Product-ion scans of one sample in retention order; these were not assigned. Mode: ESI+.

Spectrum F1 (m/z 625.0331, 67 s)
>15%: 622.0275; 623.0311. <15%: 393.9709; 413.9741; 415.9715; 475.9945; 477.9908; 540.0068; 541.0037; 558.0181.

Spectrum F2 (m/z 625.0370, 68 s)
>15%: 622.0290; 623.0315. <15%: 393.9703; 455.9850; 475.9924; 477.9900; 540.0038; 541.0104; 558.0169.

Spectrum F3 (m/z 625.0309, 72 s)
>15%: 622.0297; 623.0315. <15%: 393.9698; 455.9891; 475.9956; 477.9899; 540.0067; 541.0128; 558.0202.

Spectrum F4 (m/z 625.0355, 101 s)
>15%: 622.0313; 623.0347. <15%: 331.9550; 393.9684; 413.9766; 455.9908; 475.9902; 477.9915; 540.0079; 541.0101; 558.0201.

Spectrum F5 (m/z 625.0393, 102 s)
>15%: 622.0298; 623.0334. <15%: 393.9683; 413.9785; 415.9692; 455.9891; 475.9931; 477.9887; 540.0057; 541.0099; 558.0143.

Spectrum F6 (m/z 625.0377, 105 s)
>15%: 622.0284; 623.0313. <15%: 331.9527; 393.9689; 413.9782; 415.9731; 455.9855; 475.9916; 477.9900; 540.0057; 541.0093; 558.0120.

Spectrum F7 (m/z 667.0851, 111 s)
>15%: 539.9899; 622.0270. <15%: 415.9803; 423.0945; 477.9756; 621.9131; 623.0307.

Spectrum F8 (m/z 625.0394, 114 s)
>15%: 622.0295; 623.0329. <15%: 331.9502; 393.9622; 413.9789; 475.9916; 477.9885; 540.0042; 541.0060; 558.0173.

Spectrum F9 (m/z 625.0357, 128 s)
>15%: 622.0323; 623.0362. <15%: 331.9570; 393.9740; 413.9771; 415.9782; 475.9944; 477.9933; 540.0095; 541.0133; 558.0189.

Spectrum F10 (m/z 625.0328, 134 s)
>15%: 622.0262; 623.0292. <15%: 393.9659; 415.9697; 455.9858; 475.9937; 477.9923; 540.0032; 541.0016; 558.0126.

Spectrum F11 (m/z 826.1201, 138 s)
>15%: 188.0694; 205.0971; 622.0302; 623.0303. <15%: 146.0607; 189.0746; 206.1036; 227.0838; 624.0389.

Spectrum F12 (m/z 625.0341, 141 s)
>15%: 540.0086; 622.0295; 623.0311. <15%: 331.9549; 393.9676; 413.9789; 455.9872; 475.9917; 477.9861; 541.0167; 558.0195.

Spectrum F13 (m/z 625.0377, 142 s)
>15%: 540.0053; 622.0280; 623.0312. <15%: 393.9716; 415.9748; 455.9865; 475.9923; 477.9890; 541.0117; 558.0164.

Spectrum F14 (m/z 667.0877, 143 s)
>15%: 136.0642; 622.0317; 623.0347. <15%: 177.0252; 195.0094; 330.0632; 344.1439; 437.1533; 438.1676; 541.9581; 568.1898; 622.9788; 664.1868.

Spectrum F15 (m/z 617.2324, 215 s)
>15%: 177.0554. <15%: 145.0300; 178.0557; 186.0958; 196.0291; 227.9249; 248.1072; 266.1653; 287.0251; 316.9297; 405.1203; 441.1846; 442.2031; 455.6822; 478.0010; 483.2887; 540.0033; 558.0142.

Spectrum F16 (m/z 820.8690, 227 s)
>15%: 175.1089; 289.1506; 418.1926; 505.2257; 506.2283; 618.3085; 820.8718. <15%: 172.0737; 217.0824; 232.1296; 271.1407; 274.1081; 290.1555; 318.1298; 370.1404; 419.1960; 447.1711; 487.2129; 690.2960; 705.3146; 705.8105; 733.8162; 762.3411; 762.8352; 765.3785; 766.3912; 811.8661; 812.3651.

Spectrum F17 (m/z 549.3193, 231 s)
>15%: 126.0221; 208.0627; 227.1412; 317.2234; 335.2341; 336.2426; 353.2454; 460.2491; 461.2547; 478.2607. <15%: 157.1004; 175.1131; 197.1336; 199.1468; 209.1340; 211.1450; 223.1454; 225.1636; 235.1511; 253.1569; 318.2299; 323.2390; 354.2520; 479.2601; 480.2605; 496.2732; 497.2701; 514.2825.

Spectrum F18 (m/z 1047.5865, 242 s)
>15%: 462.2662; 478.2647; 480.2769; 481.2787; 496.2717; 498.2884; 514.2828; 516.2958. <15%: 126.0235; 337.2516; 460.2483; 461.2498; 463.2700; 476.2445; 479.2573; 482.2749; 494.2541; 495.2621; 497.2741; 499.2906; 512.2668; 515.2827; 517.3073; 530.2753; 532.2969; 533.2906; 538.2697; 1031.5897.

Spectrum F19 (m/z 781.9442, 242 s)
>15%: 462.2695; 480.2787; 481.2817; 498.2904; 516.3019. <15%: 126.0179; 337.2550; 460.2471; 463.2765; 464.2753; 478.2618; 482.2819; 494.2538; 496.2762; 497.2669; 499.2915; 512.2706; 514.2803; 515.2925; 517.3008; 530.2819; 533.3220; 538.2776; 539.2899.

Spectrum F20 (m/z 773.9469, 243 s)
>15%: 462.2679; 480.2785; 481.2820; 498.2897. <15%: 126.0213; 337.2526; 355.2629; 463.2714; 482.2809; 499.2921; 500.2910; 516.3008; 517.3042.

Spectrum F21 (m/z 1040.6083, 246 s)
>15%: 480.2781; 481.2833; 498.2855; 516.2999; 1031.5941; 1032.6028; 1033.5999. <15%: 462.2667; 463.2671; 481.2094; 482.2760; 483.2828; 499.2943; 500.2928; 517.3017; 518.2884; 533.3281; 534.3336; 538.2942; 539.2870; 539.3180; 1031.4183; 1034.5424; 1034.6155; 1035.5884; 1035.6282; 1036.6251; 1037.6199.

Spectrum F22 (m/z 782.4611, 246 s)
>15%: 462.2635; 480.2775; 481.2809; 498.2861; 516.3008. <15%: 126.0200; 208.0597; 337.2512; 463.2674; 482.2822; 483.2868; 499.2888; 500.2853; 517.3027; 518.3036; 533.3289; 534.3209; 538.2809; 539.2767.

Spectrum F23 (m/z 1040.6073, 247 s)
>15%: 480.2774; 481.2833; 498.2907; 516.3015; 538.2799; 1031.5988; 1032.5978; 1033.5950; 1034.6106. <15%: 161.1334; 462.2663; 463.2762; 480.2269; 482.2736; 483.2824; 499.2931; 501.2946; 516.2168; 517.3002; 518.2948; 519.2965; 533.2841; 533.3296; 534.3284; 539.2722; 1013.5745; 1032.3933; 1035.6412.

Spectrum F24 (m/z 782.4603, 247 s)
>15%: 462.2681; 480.2772; 481.2822; 498.2878; 516.2974. <15%: 126.0214; 355.2703; 463.2753; 482.2781; 483.2749; 499.2971; 500.2931; 516.2266; 517.2993; 533.3226; 534.3223; 538.2776.

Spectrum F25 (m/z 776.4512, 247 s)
>15%: 462.2669; 480.2777; 481.2807; 498.2884. <15%: 126.0219; 337.2520; 355.2639; 463.2707; 482.2787; 499.2921; 500.2901; 516.2996; 517.3022.

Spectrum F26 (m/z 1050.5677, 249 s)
>15%: 462.2648; 480.2804; 481.2821; 498.2911; 516.2984; 1031.5856; 1032.5726; 1032.6156. <15%: 126.0241; 463.2549; 464.2922; 480.1609; 480.2171; 481.3926; 482.2675; 499.2990; 515.2835; 517.2831; 517.3187; 532.3002; 533.3317; 538.2908; 1031.4948; 1033.5962; 1034.5870; 1034.6338.

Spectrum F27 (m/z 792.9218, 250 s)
>15%: 462.2759; 480.2774; 481.2848; 498.2925. <15%: 126.0227; 161.1349; 173.1365; 337.2542; 355.2695; 356.2676; 451.2645; 463.2655; 464.2608; 478.2632; 482.2791; 483.2766; 499.2894; 500.2024; 516.3104; 538.2834; 539.2780; 766.4066.

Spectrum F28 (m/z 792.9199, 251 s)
>15%: 462.2713; 480.2823; 481.2761. <15%: 126.0199; 163.1087; 277.1281; 289.1136; 314.1432; 337.2546; 355.2724; 463.2675; 480.1926; 482.2856; 498.2979; 499.2595; 499.2837; 508.2009; 516.2895; 534.3221; 614.2534; 644.2302; 774.9088.

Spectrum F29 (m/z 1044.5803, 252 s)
>15%: 462.2634; 480.2775; 481.2806; 498.2925; 499.2968; 516.2992; 538.2838; 1031.5935; 1032.6036; 1033.5985. <15%: 148.1198; 463.2565; 482.2653; 483.2745; 498.2348; 500.2955; 514.2819; 516.2386; 517.2986; 530.2697; 533.3331; 534.3480; 535.3198; 539.2880; 1015.5069; 1032.4465; 1034.5988; 1035.5757.

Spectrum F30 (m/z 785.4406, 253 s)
>15%: 462.2686; 480.2798; 481.2828; 498.2933; 516.3036; 538.2823. <15%: 337.2512; 451.2750; 463.2737; 464.2709; 480.1856; 482.2143; 482.2769; 483.2812; 498.2249; 499.2908; 500.2893; 517.3059; 518.3140; 520.2653; 533.3362; 534.3384; 535.3157; 539.2834.

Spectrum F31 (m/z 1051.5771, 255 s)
>15%: 480.2793; 481.2834; 498.2814; 516.2990; 517.2994; 532.2930; 538.2816; 1031.5961; 1032.5989. <15%: 462.2711; 463.2844; 482.2855; 497.2835; 499.2956; 500.2765; 501.2969; 503.2606; 514.2953; 515.2859; 533.2074; 533.3256; 534.2809; 534.3210; 539.2917; 540.2776; 1032.4945; 1033.6069; 1034.5939.

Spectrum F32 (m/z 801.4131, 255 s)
>15%: 462.2726; 480.2799; 481.2831; 498.2972. <15%: 208.0800; 209.1449; 285.1423; 319.2414; 337.2486; 338.2611; 355.2676; 463.2710; 464.2821; 478.2586; 482.2921; 499.2936; 500.3264; 516.1799; 516.2990; 537.1989; 537.2488; 541.3089.

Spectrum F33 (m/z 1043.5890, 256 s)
>15%: 480.2798; 481.2802; 496.2757; 498.2918; 516.2947; 532.2947; 533.3115; 538.2833; 1031.5955; 1032.5952; 1033.5934. <15%: 462.2637; 478.2649; 480.2154; 482.2805; 499.2980; 500.2942; 514.2922; 517.3129; 518.2830; 532.2274; 534.3193; 539.2785; 540.2802; 793.4292; 1014.5702; 1034.5950; 1034.6569.

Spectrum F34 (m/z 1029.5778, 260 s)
>15%: 462.2688; 478.2634; 480.2782; 496.2761; 497.2784; 498.2857; 514.2841. <15%: 126.0240; 335.2383; 337.2553; 353.2517; 460.2549; 461.2579; 463.2723; 479.2715; 481.2851; 482.2833; 499.2933; 500.2877; 515.2876; 516.2951; 517.3103; 520.2793; 1029.5737.

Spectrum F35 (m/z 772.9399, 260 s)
>15%: 462.2706; 478.2657; 480.2806; 481.2825; 496.2762; 497.2804; 498.2875; 514.2861. <15%: 126.0231; 335.2450; 353.2491; 354.2563; 355.2753; 371.2698; 460.2470; 461.2649; 463.2718; 464.2661; 479.2659; 482.2798; 496.2066; 499.3010; 500.2896; 515.2902; 516.3005; 518.3032; 520.2701; 521.2764.

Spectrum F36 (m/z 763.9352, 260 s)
>15%: 462.2676; 463.2704; 480.2787; 481.2811; 496.2737; 497.2804; 498.2901; 499.2930; 514.2805. <15%: 126.0219; 127.0269; 208.0618; 337.2528; 353.2505; 355.2545; 373.2780; 450.2702; 460.2514; 464.2687; 478.2609; 479.2750; 482.2867; 497.2178; 498.2119; 500.2901; 501.2950; 515.3117; 516.2962.

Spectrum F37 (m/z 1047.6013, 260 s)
>15%: 462.2694; 478.2605; 480.2778; 496.2738; 497.2782; 498.2858; 514.2805; 515.2864; 531.3055; 532.2953; 536.2665. <15%: 126.0222; 353.2474; 460.2499; 463.2741; 468.2803; 479.2691; 481.2767; 482.2768; 499.2859; 516.3090; 517.3057; 520.2748; 533.2978; 538.2878; 1012.5694; 1029.4965; 1029.5704.

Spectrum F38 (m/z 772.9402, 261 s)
>15%: 462.2690; 478.2635; 480.2791; 481.2824; 496.2749; 497.2772; 498.2827. <15%: 126.0237; 335.2417; 337.2546; 353.2456; 355.2654; 371.2720; 460.2523; 461.2353; 462.1892; 463.2719; 464.2626; 479.2718; 481.2356; 482.2827; 483.2753; 499.2853; 500.2942; 514.2203; 514.2922; 515.3042; 516.3024.

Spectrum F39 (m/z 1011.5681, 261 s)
>15%: 462.2733; 480.2834; 496.2763; 497.2781; 498.2923; 499.2975. <15%: 109.0579; 109.0995; 126.0254; 169.1041; 211.1403; 225.1356; 311.2254; 337.2539; 356.1883; 366.1929; 450.2628; 460.2573; 463.2757; 465.3546; 469.2137; 478.2687; 481.2915; 493.4480; 494.1959; 498.2224; 500.2974; 501.2873.

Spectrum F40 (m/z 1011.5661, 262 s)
>15%: 478.2633; 480.2784; 496.2732; 497.2765; 498.2875. <15%: 126.0220; 335.2403; 460.2500; 462.2684; 463.2716; 479.2690; 481.2828; 482.2791; 499.2892; 500.2899; 514.2857; 884.5221; 886.5388.

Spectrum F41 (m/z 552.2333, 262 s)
>15%: 534.2145; 536.2376; 552.2324. <15%: 119.0853; 126.0228; 160.1173; 175.1507; 211.1511; 240.1047; 260.0731; 335.2401; 394.1973; 415.1975; 433.2474; 496.2769; 514.3190; 516.2402; 525.2249; 535.2132; 535.9717; 537.2466.

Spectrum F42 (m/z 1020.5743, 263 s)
>15%: 496.2762; 497.2793; 498.2852. <15%: 460.2498; 462.2666; 478.2673; 479.2529; 480.2826; 481.2820; 499.2874; 500.2897; 515.3231; 516.3192; 884.5373; 885.5514; 886.5509; 991.5596; 992.5533; 993.5585; 994.5656; 995.5709; 1011.5837; 1012.5717; 1013.5651; 1013.6067.

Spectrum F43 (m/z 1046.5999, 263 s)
>15%: 496.2772; 497.2816; 498.2888. <15%: 478.2651; 480.2792; 494.3034; 499.2913; 512.2698; 514.2895; 515.3001; 516.3024; 517.3018; 518.2554; 518.3136; 520.2726; 531.3159; 532.3184; 533.3170; 536.2651; 884.5297; 885.5539; 991.5477; 992.5567; 993.5212; 1009.5692; 1011.5847; 1012.5707; 1029.4998.

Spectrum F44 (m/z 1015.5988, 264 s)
>15%: 462.2679; 463.2720; 464.2790; 480.2779; 481.2820; 498.2887; 499.2923; 516.2991. <15%: 337.2530; 460.2553; 465.2834; 478.2626; 482.2861; 496.2723; 497.2774; 500.2947; 514.2844; 517.3022; 518.3012; 1015.5962.

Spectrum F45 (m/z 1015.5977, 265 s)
>15%: 462.2688; 463.2711; 464.2766; 480.2805; 498.2896; 499.2914; 516.3020. <15%: 337.2509; 338.2597; 465.2763; 481.2833; 482.2867; 483.2934; 500.2874; 517.2996; 518.3083; 1015.6006.

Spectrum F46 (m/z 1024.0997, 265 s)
>15%: 462.2660; 480.2781; 498.2903; 499.2979; 516.2997; 517.3060; 1015.5983; 1016.6040; 1017.6031. <15%: 337.2594; 463.2723; 464.2884; 480.2115; 481.2842; 482.2714; 496.2731; 500.2956; 501.2974; 516.2028; 518.2962; 999.6006; 1013.5958; 1014.5944; 1016.5090; 1018.6293; 1019.5920.

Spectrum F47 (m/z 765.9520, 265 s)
>15%: 462.2685; 463.2762; 464.2820; 480.2789; 481.2831; 498.2895; 499.2935; 516.2988. <15%: 337.2509; 338.2599; 462.1946; 465.2773; 466.2895; 480.2169; 482.2814; 500.2859; 517.3050; 518.3019.

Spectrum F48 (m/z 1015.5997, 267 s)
>15%: 462.2721; 463.2678; 480.2812; 498.2898; 499.2930; 516.3112. <15%: 336.2482; 337.2538; 338.2605; 343.1275; 356.1592; 462.1735; 462.2080; 464.2680; 481.2583; 481.2969; 482.3038; 483.2999; 500.2946; 517.3149; 518.3266; 519.2997.

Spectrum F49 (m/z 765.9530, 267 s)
>15%: 462.2703; 463.2700; 480.2760; 481.2829; 498.2910; 499.2944; 516.2982. <15%: 175.1428; 183.1176; 337.2596; 338.2503; 352.1519; 464.2792; 465.2726; 478.2704; 480.2247; 481.2274; 482.2837; 500.2966; 517.2941.

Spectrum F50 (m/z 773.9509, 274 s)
>15%: 462.2704; 463.2740; 480.2812; 481.2849; 498.2918; 499.2954; 516.3028. <15%: 337.2542; 464.2724; 482.2811; 500.2939; 517.3055; 518.3044.

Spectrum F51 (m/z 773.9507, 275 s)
>15%: 462.2700; 463.2740; 480.2807; 481.2841; 498.2918; 499.2960; 516.3026. <15%: 337.2526; 464.2714; 465.2711; 482.2841; 500.2925; 517.3047; 518.3036.

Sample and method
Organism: Mus musculus
MS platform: maXis
Study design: Blood samples from antibiotic-treated mice were profiled by mass spectrometry.
Method: maXis qTOF
Material: blood
Study: Antibiotic Mice blood 2.11.19
Keywords: antibiotics
